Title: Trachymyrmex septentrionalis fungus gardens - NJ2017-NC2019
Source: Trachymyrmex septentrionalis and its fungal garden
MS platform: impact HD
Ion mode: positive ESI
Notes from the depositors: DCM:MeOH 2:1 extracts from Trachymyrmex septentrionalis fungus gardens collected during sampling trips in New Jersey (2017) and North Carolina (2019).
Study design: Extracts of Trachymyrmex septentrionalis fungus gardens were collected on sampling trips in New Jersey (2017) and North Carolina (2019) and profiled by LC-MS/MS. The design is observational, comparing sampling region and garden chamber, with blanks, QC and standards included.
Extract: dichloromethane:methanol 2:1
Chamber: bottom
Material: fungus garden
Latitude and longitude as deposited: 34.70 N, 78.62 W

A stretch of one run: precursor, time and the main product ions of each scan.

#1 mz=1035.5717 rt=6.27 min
#m/z;I
1035.5720;100.0
1033.7096;16.1
1033.6395;16.6
1032.7001;21.5
1031.7040;13.9
1004.5833;21.6
1003.5814;53.5
1002.5779;88.8
971.5928;13.7
970.5787;41.8
969.5776;48.7
937.5864;17.4
766.4327;14.6
693.3608;19.2
637.3005;14.5
593.2748;28.4
561.2675;17.8
489.2005;14.8
463.2784;15.8
260.1602;30.1
259.1557;31.3
184.0547;15.2

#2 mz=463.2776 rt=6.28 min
#m/z;I
463.2772;100.0
461.3119;1.6
445.3213;1.5
409.3416;1.5
373.2264;1.7
357.2249;1.6
356.2197;9.6
355.2164;39.8
191.0868;1.2
168.0473;1.3
159.0959;1.3
149.1097;1.2
147.0938;1.6
145.0779;1.7
135.0945;2.0
133.0761;1.9
131.0233;1.6
109.0724;1.7
107.0580;1.3

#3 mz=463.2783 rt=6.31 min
#m/z;I
463.2772;100.0
461.3183;4.6
460.3484;2.9
426.3701;4.6
381.3370;2.9
357.2318;3.6
356.2169;9.5
355.2172;38.6
233.1295;2.9
175.0928;3.1
168.0454;9.6
165.0688;4.0
161.1101;3.4
145.0791;7.9
140.0476;8.5
135.0933;3.2
131.0216;4.3
123.0914;3.4
109.0739;5.6
105.0426;4.2
95.0558;4.1
81.0367;3.0

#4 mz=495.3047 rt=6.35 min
#m/z;I
495.3051;100.0
493.3775;8.8
493.3510;5.8
493.2921;4.6
492.3629;1.5
463.2822;2.2
453.3241;1.7
452.3220;2.6
451.3133;3.3
415.3493;1.5
373.2290;1.4
356.2222;6.1
355.2162;32.1
251.1134;2.0
184.1117;1.5
157.0779;1.6
151.0540;1.8
137.0724;2.4
135.0939;1.7
109.0719;1.5
109.0367;1.4
95.0560;4.9

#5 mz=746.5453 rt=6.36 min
#m/z;I
584.4872;12.7
566.4748;24.4
565.5009;14.5
564.4955;35.9
547.4910;16.1
546.4865;51.4
534.4857;19.3
528.4769;15.0
293.2519;14.5
292.2520;55.8
280.2509;28.3
276.2263;13.9
275.2250;60.4
274.2399;31.0
273.2501;17.0
272.2453;100.0
260.2238;20.5
257.2133;24.4
254.2331;12.7
184.0526;17.5
155.1206;13.0
131.0609;16.8

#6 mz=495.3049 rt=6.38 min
#m/z;I
495.3049;100.0
493.3793;10.6
493.3204;3.2
492.3624;2.0
477.3202;1.6
463.2857;1.5
452.3142;1.6
373.2230;1.7
357.2249;1.4
356.2222;11.1
355.2159;30.3
251.1098;3.7
184.0531;2.7
165.0707;1.4
163.0507;1.9
155.0917;1.4
153.0321;1.5
151.0549;1.9
141.0306;1.5
137.0711;2.1
105.0434;1.7
95.0553;2.8

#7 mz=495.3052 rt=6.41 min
#m/z;I
495.3033;100.0
493.3799;6.6
493.3276;7.0
492.3432;1.6
452.3102;2.1
451.3123;1.6
357.2185;1.5
356.2175;12.1
355.2166;42.9
251.1096;1.9
231.1953;1.6
207.0819;2.7
183.0414;1.7
169.0260;1.8
153.0677;1.7
149.1087;1.7
139.0162;2.8
137.0724;1.5
125.0365;1.5
95.0553;2.1
83.0551;1.6
81.0395;1.8

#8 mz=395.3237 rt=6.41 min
#m/z;I
376.3025;16.6
375.2976;81.2
279.1999;14.3
251.1649;56.0
250.1556;77.2
249.1493;100.0
236.1382;19.0
235.1318;68.8
234.1227;20.5
223.1318;45.6
221.1153;17.6
211.1297;31.3
209.1153;54.7
208.1052;20.7
207.0986;25.4
197.1135;25.8
195.0981;24.2
183.0968;18.3
181.0800;19.2
159.0944;19.8
157.0788;86.8
155.0630;15.7

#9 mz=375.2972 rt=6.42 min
#m/z;I
375.2973;100.0
305.2146;8.0
251.1631;47.2
250.1563;75.6
249.1492;72.9
236.1390;14.8
235.1328;64.6
234.1223;17.9
223.1301;39.2
222.1225;17.3
211.1297;17.9
210.1189;12.1
209.1147;33.3
208.1067;19.0
197.1140;13.7
195.0981;25.1
185.1126;8.6
183.0976;8.3
181.0823;9.9
157.0789;60.8
155.0655;11.1
69.0360;8.2

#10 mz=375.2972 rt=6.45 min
#m/z;I
375.2961;100.0
252.1705;16.1
251.1622;60.8
250.1572;76.2
249.1497;87.8
236.1388;26.8
235.1320;67.5
234.1250;36.3
223.1312;37.5
222.1204;15.3
221.1166;22.5
211.1288;28.7
210.1203;26.2
209.1147;41.3
208.1053;29.0
207.0972;14.0
197.1157;20.6
195.0992;42.0
193.0816;22.7
157.0786;28.1
83.0538;12.9
69.0369;18.0

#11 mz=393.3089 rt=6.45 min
#m/z;I
376.3031;18.8
375.2970;76.3
267.1616;13.0
251.1644;44.0
250.1551;76.1
249.1491;100.0
236.1370;13.0
235.1328;48.4
234.1233;18.2
223.1312;25.1
222.1236;15.2
221.1166;15.5
211.1309;20.7
210.1192;13.8
209.1159;31.4
208.1056;15.0
207.1002;14.9
197.1146;12.2
195.0989;30.2
194.0884;11.7
157.0794;33.9
95.0551;12.0

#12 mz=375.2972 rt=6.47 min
#m/z;I
375.2973;100.0
251.1638;44.9
250.1566;72.7
249.1496;77.4
236.1374;20.0
235.1336;51.6
234.1233;19.2
223.1322;27.9
222.1244;10.8
221.1145;10.8
211.1303;18.8
210.1192;11.9
209.1164;28.1
208.1064;14.1
207.0983;23.6
197.1146;14.4
195.0979;27.0
169.0809;11.1
159.0978;10.3
157.0785;28.9
83.0545;9.4
69.0370;11.0

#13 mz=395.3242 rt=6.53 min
#m/z;I
377.3104;30.3
269.1763;30.0
253.1802;48.5
251.1648;62.6
237.1492;38.2
225.1460;41.7
223.1310;50.8
213.1480;36.4
211.1311;100.0
199.1300;48.2
197.1150;32.9
185.1134;32.1
183.0976;55.5
169.0791;43.5
159.0954;79.6
157.0789;93.8
145.0775;60.5
143.0628;37.5
121.0749;39.1
107.0576;39.0
83.0545;31.7
69.0371;29.3

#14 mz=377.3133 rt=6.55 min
#m/z;I
377.3118;64.7
253.1789;9.6
251.1619;5.5
249.1508;6.5
225.1471;7.6
199.1297;7.4
197.1130;6.5
183.0966;12.4
171.0959;7.7
160.0985;7.4
159.0949;55.3
158.0823;13.1
157.0796;100.0
155.0642;5.8
149.1082;12.6
142.0533;9.0
129.0444;6.2
121.0739;7.9
109.0743;7.1
107.0582;7.5
81.0379;6.6
69.0378;6.3

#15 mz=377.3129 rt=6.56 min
#m/z;I
377.3130;95.8
253.1823;7.8
252.1732;12.1
251.1660;11.9
249.1504;6.9
237.1478;7.2
197.1128;12.9
195.0983;7.8
185.1124;7.0
183.0966;12.2
171.0971;10.3
169.0813;6.9
160.0970;10.7
159.0953;60.7
158.0829;11.6
157.0791;100.0
155.0635;8.7
149.1097;6.6
142.0552;9.9
121.0753;8.5
83.0540;6.9
81.0391;9.0

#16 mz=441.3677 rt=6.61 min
#m/z;I
441.3676;100.0
423.3576;4.2
288.2276;3.6
287.2248;14.3
235.1546;5.0
233.1750;7.2
215.1616;3.3
191.1602;5.7
189.1438;4.6
177.1435;5.0
175.1280;3.1
161.1110;3.3
149.1095;2.9
149.0733;7.3
147.0942;2.7
137.1086;3.2
135.0925;7.1
123.0910;3.1
121.0753;4.3
109.0740;3.8
107.0578;3.3
95.0564;4.1

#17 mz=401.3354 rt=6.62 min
#m/z;I
401.3336;100.0
399.3764;10.3
398.3719;9.8
384.3264;8.2
383.3224;28.0
365.3106;16.5
253.1807;8.0
219.1943;7.5
199.1297;6.4
185.1134;7.6
175.0911;15.2
173.1111;6.7
159.0944;18.6
157.0805;14.2
147.0935;9.4
145.0771;12.0
135.0925;11.1
123.0897;6.3
121.0754;7.1
109.0740;11.7
107.0586;11.0
95.0567;17.5

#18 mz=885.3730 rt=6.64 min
#m/z;I
885.3717;93.7
883.5927;8.8
808.3293;21.9
807.3257;38.4
769.2996;5.7
768.2949;27.0
767.2941;46.0
729.2740;7.5
690.2468;15.5
689.2440;32.1
650.2139;9.1
649.2116;24.2
575.2646;13.9
571.1655;9.6
495.1306;8.9
455.0965;8.2
443.3749;10.1
442.3717;52.2
441.3675;100.0
377.0470;7.8
119.0595;58.4
91.0246;9.8

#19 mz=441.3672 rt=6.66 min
#m/z;I
441.3680;90.6
439.3520;100.0
287.2250;24.1
235.1536;6.3
233.1758;13.4
233.1375;7.7
215.1629;7.9
207.1572;8.2
191.1610;6.2
189.1449;9.6
177.1435;5.9
175.1285;7.6
149.1103;6.9
149.0733;12.7
137.1080;7.8
135.0929;14.5
133.0769;6.8
123.0908;6.5
121.0754;9.3
109.0743;8.9
107.0575;7.3
95.0559;11.4

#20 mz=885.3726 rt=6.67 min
#m/z;I
885.3718;100.0
883.5974;18.6
808.3326;21.3
807.3246;44.6
769.3001;6.6
768.2961;33.2
767.2921;69.5
729.2769;7.8
690.2485;15.6
689.2440;40.3
650.2158;10.6
649.2144;35.2
576.2657;10.2
575.2617;26.1
571.1641;11.5
495.1283;10.8
455.0974;10.1
439.3546;6.0
377.0470;12.6
120.0633;7.8
119.0593;72.1
91.0242;12.3

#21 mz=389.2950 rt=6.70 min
#m/z;I
389.2972;21.2
225.0274;4.4
159.0958;7.3
150.1126;5.0
149.1071;4.9
149.0009;100.0
145.0797;7.0
135.0947;6.7
121.0748;7.0
105.0409;5.3
85.0691;5.5
83.0550;8.4
81.0394;5.2

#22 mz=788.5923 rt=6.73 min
#m/z;I
609.5277;19.6
608.5253;27.5
590.5176;18.3
574.5164;30.3
464.3675;18.3
308.2480;40.1
300.2788;79.6
292.2519;29.2
291.2206;23.9
290.2361;48.3
278.2351;23.8
275.2234;28.3
274.2404;29.4
274.2166;18.8
273.2097;25.9
257.2122;35.1
184.0531;69.3
156.0796;27.9
145.0785;20.9
138.0672;100.0
131.0610;17.0
126.0659;23.4

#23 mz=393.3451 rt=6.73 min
#m/z;I
393.3429;8.8
391.2975;5.6
253.1808;4.5
249.1506;4.3
223.1344;4.4
211.1291;5.2
185.1137;6.5
159.0934;5.1
157.0793;11.2
150.0036;11.2
149.0007;100.0
147.0945;5.6
145.0775;11.9
133.0758;8.3
119.0587;4.8
107.0573;6.1
105.0453;4.3
97.0710;5.5
95.0564;5.2
83.0547;14.7
81.0397;4.2
69.0369;5.8

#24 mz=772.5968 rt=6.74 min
#m/z;I
593.5323;17.1
592.5294;40.3
575.5225;22.5
574.5167;50.0
556.5058;11.5
364.3120;9.1
310.2645;11.1
301.2820;25.2
300.2784;100.0
293.2422;9.7
292.2513;58.5
282.2669;12.8
280.2517;12.7
276.2274;13.9
275.2239;51.4
274.2398;38.8
257.2123;23.5
247.2278;16.8
245.2111;11.0
184.0540;37.3
155.1207;9.0
145.0778;8.3

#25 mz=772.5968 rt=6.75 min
#m/z;I
769.5743;12.7
593.5375;18.4
592.5276;39.4
575.5237;17.6
574.5206;57.4
556.5070;18.0
310.2619;15.9
301.2821;16.4
300.2784;100.0
293.2529;13.8
292.2520;62.3
282.2708;8.6
280.2506;13.5
276.2261;13.7
275.2249;53.6
274.2399;30.7
257.2133;36.9
247.2267;18.1
245.2118;16.9
184.0541;65.1
155.1206;10.3
145.0781;11.2

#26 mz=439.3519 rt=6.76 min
#m/z;I
439.3511;100.0
437.1934;10.1
287.2253;18.8
215.1647;8.9
207.1556;8.4
203.1635;8.6
201.1487;8.5
191.1609;9.4
191.1252;10.4
189.1415;8.4
175.1273;8.6
159.0964;10.8
151.0155;10.1
149.0721;10.8
147.0930;9.4
137.1080;9.7
135.0928;19.6
133.0775;15.5
121.0755;18.2
109.0743;14.4
107.0589;8.8
95.0550;12.2

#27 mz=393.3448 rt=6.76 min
#m/z;I
393.3417;4.9
391.2918;4.2
295.2315;4.4
267.1581;3.9
227.1296;4.6
211.1304;4.4
197.1135;4.2
173.1135;5.5
161.1104;4.3
159.0955;10.9
157.0803;6.6
150.0025;8.4
149.1074;3.8
149.0011;100.0
147.0962;6.7
145.0768;5.5
133.0773;6.0
131.0612;5.3
119.0590;5.4
109.0736;4.6
107.0581;5.5
83.0554;15.6

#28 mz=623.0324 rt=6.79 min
#m/z;I
623.0312;100.0
558.0145;30.7
541.0041;9.4
540.0038;85.8
477.9847;31.5
475.9890;19.9
457.9786;5.6
455.9828;14.2
415.9671;10.6
413.9706;12.7
393.9637;18.3
351.9517;7.2
333.9403;4.0
331.9440;8.8
329.9483;4.4
289.9314;6.2

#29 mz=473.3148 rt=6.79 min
#m/z;I
471.3394;6.8
418.2518;6.0
417.2499;16.8
363.1902;4.1
362.1888;23.7
361.1852;100.0
306.1230;9.9
305.1196;52.9
250.0547;3.4
249.0540;24.5
106.0219;7.8

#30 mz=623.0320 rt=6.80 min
#m/z;I
623.0318;100.0
558.0157;27.8
541.0071;9.4
540.0045;84.8
477.9857;33.8
475.9891;18.3
457.9773;5.5
455.9823;16.1
415.9669;11.8
413.9702;12.4
395.9606;3.8
393.9640;19.6
353.9477;3.8
351.9516;8.2
331.9440;11.1
289.9312;4.3

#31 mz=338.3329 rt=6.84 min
#m/z;I
338.3324;78.7
321.3032;34.1
303.2939;52.8
284.2826;100.0
256.2488;32.0
163.1266;43.1
149.1080;41.0
139.0885;39.7
135.0941;63.0
128.0826;34.1
125.0707;46.7
121.0745;67.9
114.0641;42.4
111.0541;29.2
109.0729;45.4
107.0574;38.1
100.0462;37.0
97.0723;56.7
97.0350;34.1
95.0566;56.2
93.0401;32.9
83.0548;81.8

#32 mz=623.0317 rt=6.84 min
#m/z;I
623.0308;100.0
558.0154;26.9
541.0074;11.1
540.0038;88.4
477.9850;29.3
475.9894;21.9
457.9788;6.0
455.9824;16.0
415.9654;12.6
413.9700;11.5
393.9626;20.3
373.9559;3.9
353.9464;4.7
351.9519;7.2
333.9402;4.0
331.9433;9.7
329.9488;4.2
291.9279;3.9
289.9296;6.0
287.9346;4.3
269.9235;4.1

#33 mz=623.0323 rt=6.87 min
#m/z;I
623.0318;100.0
558.0142;28.8
541.0060;10.2
540.0041;92.2
477.9852;36.6
475.9901;19.2
457.9773;6.1
455.9834;17.9
415.9659;12.0
413.9711;12.2
395.9601;4.7
393.9639;20.7
373.9573;4.0
351.9513;9.0
333.9406;3.6
331.9445;10.4
291.9266;4.2
290.9156;4.6
289.9320;7.2
269.9234;4.5

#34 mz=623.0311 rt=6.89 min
#m/z;I
623.0321;100.0
558.0159;30.8
541.0061;8.5
540.0043;88.9
478.9820;3.7
477.9849;35.8
475.9902;19.1
457.9774;5.8
455.9839;16.6
415.9656;10.8
413.9705;13.4
395.9620;3.9
393.9632;19.6
373.9579;3.7
353.9486;4.2
351.9515;7.0
331.9440;9.4
329.9479;3.8
309.9407;3.9
291.9255;3.8
289.9326;6.0

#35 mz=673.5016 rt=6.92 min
#m/z;I
673.5026;100.0
671.4866;25.0
670.4727;2.1
505.3465;1.1
378.2608;1.4
377.2576;3.2
376.2452;2.7
375.2425;8.1
365.2220;1.3
337.2632;1.2
321.2304;1.3
320.2150;3.5
319.2139;18.3
291.1097;1.0
265.1272;1.6
261.1331;1.0
249.1328;1.0
221.0978;1.2
211.0764;1.1
209.0973;2.7
109.0748;1.2
107.0592;1.0

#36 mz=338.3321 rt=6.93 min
#m/z;I
338.3315;49.3
320.3239;13.4
285.2878;18.2
284.2815;100.0
256.2510;25.7
149.1076;16.2
144.1170;17.7
142.0991;18.2
135.0906;22.5
121.0753;17.7
114.0649;14.5
111.0534;13.2
109.0715;22.2
97.0707;27.6
95.0562;39.5
93.0425;18.8
86.0309;13.0
83.0546;21.2
79.0218;16.4
69.0359;15.1

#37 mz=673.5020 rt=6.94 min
#m/z;I
673.5012;100.0
671.4871;75.0
670.4598;2.8
377.2569;2.9
376.2473;4.1
375.2417;15.5
320.2168;6.2
319.2137;28.1
277.1300;2.5
235.1167;2.3
221.0978;6.2
209.0980;3.1
207.0787;2.7

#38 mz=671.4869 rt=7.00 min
#m/z;I
671.4853;100.0
669.4716;9.0
668.4609;3.2
376.2510;3.9
375.2441;15.9
363.2088;2.3
349.2258;3.8
348.2163;3.9
347.2092;4.9
331.2155;2.5
320.2162;3.3
319.2159;16.2
277.1267;3.6
261.1286;2.3
249.1314;4.4
235.1150;20.8
221.0994;6.5
209.0975;7.8
191.0843;3.8
177.1067;2.3
165.0698;2.1
147.0933;2.1

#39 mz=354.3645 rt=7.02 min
#m/z;I
354.3640;100.0
285.2855;9.4
284.2827;39.0
158.1328;1.7
144.1173;1.6
88.0461;3.1

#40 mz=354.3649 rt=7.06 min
#m/z;I
354.3642;100.0
285.2876;5.9
284.2833;42.3
172.1478;1.6
158.1375;1.3
102.0638;1.3
88.0457;2.1

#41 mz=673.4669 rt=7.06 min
#m/z;I
671.4857;66.9
670.4604;7.6
349.2247;29.0
348.2148;14.6
347.2111;40.2
333.2298;16.4
319.2147;18.4
307.1407;11.2
295.1395;7.8
277.1300;13.0
264.1210;26.0
263.1101;11.2
249.1318;14.1
236.1185;11.0
235.1150;100.0
221.0991;30.8
209.0980;24.6
207.0813;9.8
184.0545;10.7
179.0488;23.8
165.0656;8.8
109.0746;11.0

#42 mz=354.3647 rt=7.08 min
#m/z;I
354.3639;100.0
352.3457;1.6
285.2863;11.1
284.2824;42.7
158.1325;2.6
88.0817;1.5
88.0443;1.4
71.0507;1.8

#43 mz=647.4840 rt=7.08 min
#m/z;I
647.4840;100.0
645.4723;20.0
644.4580;4.4
628.4531;2.9
544.3701;2.5
543.3635;4.1
537.3715;4.6
535.3953;2.4
519.3601;2.8
515.3334;5.7
403.2380;3.1
391.2367;9.4
349.2242;3.5
347.2119;2.5
337.2264;3.1
336.2127;4.3
335.2104;14.8
331.2167;5.7
235.1145;5.4
225.0932;2.9
221.0990;3.7
184.0526;3.1

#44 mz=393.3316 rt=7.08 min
#m/z;I
393.3311;10.8
391.1806;9.1
253.1647;7.3
225.1356;7.3
197.1010;10.0
183.0825;14.6
159.0943;13.4
157.0803;11.9
155.0482;14.0
149.1090;9.3
147.0935;11.5
135.0928;8.9
133.0768;10.8
127.0140;100.0
123.0917;12.8
121.0748;11.8
115.0116;8.7
109.0725;9.6
109.0010;23.7
107.0563;11.2
97.0703;10.1
95.0552;10.1

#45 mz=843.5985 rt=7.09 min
#m/z;I
843.5975;100.0
841.5833;34.4
840.5674;6.3
839.5670;2.4
828.5970;1.9
827.6085;2.0
825.5751;1.8
717.4677;1.4
711.4492;1.6
689.4636;1.5
671.4534;1.4
656.5009;2.9
655.4963;6.9
653.4679;1.9
548.3757;1.9
547.3625;9.5
546.3489;2.0
545.3463;9.6
529.3488;2.6
319.2133;5.5
227.1107;2.1
184.0546;3.4

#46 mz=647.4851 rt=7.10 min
#m/z;I
647.4861;100.0
645.4713;17.7
644.4634;4.2
627.4821;2.2
543.3626;3.6
537.3725;3.6
515.3325;8.7
403.2386;2.6
392.2430;2.3
391.2374;8.0
389.2180;2.8
347.2143;3.1
336.2122;2.4
335.2088;13.7
331.2146;6.5
313.2635;3.6
277.1274;2.9
235.1155;5.1
221.1000;3.7
207.0804;5.0
109.0721;2.9
95.0548;2.4

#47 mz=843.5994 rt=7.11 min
#m/z;I
843.5990;100.0
841.5815;53.3
841.4791;2.0
840.5756;7.3
839.5712;2.3
827.6027;2.5
753.4942;2.1
717.4547;1.6
713.4571;4.0
656.4891;1.8
655.4916;3.9
653.4735;1.7
548.3638;2.0
547.3596;4.1
546.3545;3.2
545.3433;11.2
529.3441;1.8
335.2078;2.2
320.2187;2.4
319.2143;7.3
184.0538;3.1
109.0724;1.6

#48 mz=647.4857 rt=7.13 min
#m/z;I
647.4869;100.0
645.5465;4.9
645.4719;20.0
644.4745;4.1
543.3647;2.3
537.3780;1.9
516.3361;3.9
515.3304;12.3
392.2394;2.0
391.2376;8.9
389.2214;1.8
336.2131;3.0
335.2106;11.3
333.1951;2.9
331.2148;5.4
319.1476;2.3
313.2623;3.0
275.1515;2.0
235.1150;4.5
221.0973;3.1
207.0814;2.5
177.0343;3.2

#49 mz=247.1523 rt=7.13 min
#m/z;I
165.0929;9.4
148.0639;22.9
125.0640;3.5
124.0617;100.0
107.0332;14.0
83.0285;5.3

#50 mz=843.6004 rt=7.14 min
#m/z;I
843.5988;91.3
841.5828;100.0
840.6448;4.9
840.5701;8.2
825.5873;6.0
715.4674;4.1
713.4565;4.8
711.4453;3.8
656.5004;3.5
655.4935;4.1
634.5842;3.3
547.3581;3.5
546.3474;4.8
545.3415;15.3
319.2133;8.9
184.0526;5.9

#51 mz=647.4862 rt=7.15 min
#m/z;I
647.4847;100.0
645.4693;19.2
644.4664;4.8
519.3713;2.2
516.3392;2.4
515.3291;8.0
504.3609;2.3
478.3465;1.8
392.2419;3.0
391.2401;10.5
389.2247;2.8
349.2285;1.9
337.2194;1.6
336.2141;3.5
335.2096;16.1
333.1946;2.9
331.2153;3.0
319.1419;1.7
313.2644;3.1
221.0978;1.7
207.0815;1.8
177.0347;3.2

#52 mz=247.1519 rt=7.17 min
#m/z;I
165.0907;10.1
148.0648;22.1
125.0651;9.5
124.0612;100.0
107.0333;7.0
83.0307;4.9

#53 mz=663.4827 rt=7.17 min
#m/z;I
661.4699;100.0
660.4835;14.1
564.3929;12.5
563.3892;31.4
551.3882;7.1
551.3242;3.9
519.3639;8.2
507.3613;8.6
505.3433;4.6
495.2572;4.0
491.3625;4.3
490.3555;5.8
489.3517;16.7
439.2006;4.6
407.2712;6.8
405.2212;16.3
383.2354;6.0
263.1118;3.8
251.1120;9.8
211.0403;4.9
177.0346;8.5
109.0729;5.7

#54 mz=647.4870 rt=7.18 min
#m/z;I
647.4866;100.0
645.4713;24.6
644.5665;2.2
644.4610;5.8
515.3322;2.5
505.3697;3.0
504.3647;6.5
392.2428;1.9
391.2393;9.8
389.2214;2.0
337.2209;2.5
336.2122;4.0
335.2099;14.7
333.1932;3.9
331.2191;2.7
322.2688;1.5
313.2662;3.0
311.2874;1.7
292.2268;1.6
221.0979;1.5
207.0838;1.8
121.0739;1.6

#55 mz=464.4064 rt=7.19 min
#m/z;I
464.4055;100.0
462.3907;4.3
461.3936;6.0
447.3992;9.2
446.3928;19.8
437.4118;12.7
436.4102;35.0
418.3942;4.6
292.2882;4.4
254.1604;15.5
236.1502;11.5
226.1651;17.2
208.1511;4.1
177.0730;5.2
137.1081;3.5
137.0344;4.4
125.0323;4.7
109.0739;9.3
97.0718;5.2
96.0491;3.5
95.0550;6.3
81.0388;3.9

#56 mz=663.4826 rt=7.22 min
#m/z;I
663.4791;33.1
661.4974;100.0
660.4742;7.4
565.3970;5.8
564.3940;19.6
563.3900;51.0
508.3657;9.8
507.3599;32.9
491.3680;5.5
489.3515;8.6
409.2509;7.3
407.2706;7.1
405.2154;5.6
383.2309;7.3
351.2061;6.0
313.2639;6.7
291.1816;5.1
251.1115;10.4
223.1123;5.6
211.0424;8.4
177.0352;8.6
109.0731;7.9

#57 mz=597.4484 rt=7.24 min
#m/z;I
597.4481;100.0
595.4451;2.4
595.3722;1.6
594.5817;1.0
594.4807;3.0
580.4876;1.0
579.4405;1.0
554.4283;1.2
497.2843;1.9
488.3741;2.9
487.3701;4.9
469.3623;1.0
444.3458;1.0
443.3438;1.8
411.3523;1.6
312.3120;1.0
311.2857;1.4
278.2370;0.9
272.1241;1.1
135.0917;1.1
123.0526;1.0
121.0769;1.2

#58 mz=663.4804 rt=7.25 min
#m/z;I
663.4828;31.2
661.4998;100.0
660.5286;8.3
660.4748;6.5
565.3995;6.9
564.3943;17.5
563.3943;42.7
545.3776;5.5
508.3626;13.2
507.3623;56.6
495.2646;6.6
491.3710;9.2
407.2749;12.3
383.2285;8.6
352.3828;5.7
313.2621;8.6
251.1118;12.8
223.1131;7.3
211.0405;10.2
198.0325;6.0
195.0802;6.1
109.0744;6.0

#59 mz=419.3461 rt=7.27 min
#m/z;I
419.3439;10.3
154.0358;10.0
153.0324;100.0
141.0300;4.1
125.0343;4.2

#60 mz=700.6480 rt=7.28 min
#m/z;I
700.6470;13.7
697.5114;8.0
697.4732;6.7
684.6395;13.1
683.6395;36.5
682.6340;75.7
665.6287;14.4
664.6251;32.8
647.6171;9.8
646.6132;15.5
400.3749;5.7
318.2887;6.4
301.2818;11.3
300.2787;37.3
283.2696;27.0
282.2676;100.0
265.2402;16.6
264.2558;47.3
252.2547;14.7
221.1000;6.0
208.1887;6.5
95.0560;6.4

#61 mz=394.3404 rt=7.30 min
#m/z;I
394.3398;100.0
355.2432;1.0
324.2503;0.9
323.2499;3.3
322.2415;4.0
252.1626;0.9
251.1640;0.8
223.0797;1.3
199.1312;0.7
159.0953;2.1
145.0756;0.8
134.0731;10.3
133.0766;1.4
129.0419;0.8
121.0747;0.6
109.0736;1.4
95.0548;1.0
81.0372;1.0

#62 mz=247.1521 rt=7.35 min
#m/z;I
165.0917;12.3
149.0639;4.7
148.0653;22.2
125.0692;6.5
124.0614;100.0
107.0327;8.5

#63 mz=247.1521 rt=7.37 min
#m/z;I
165.0926;13.1
148.0628;22.3
125.0648;5.5
124.0615;100.0
107.0341;6.0
83.0299;6.0
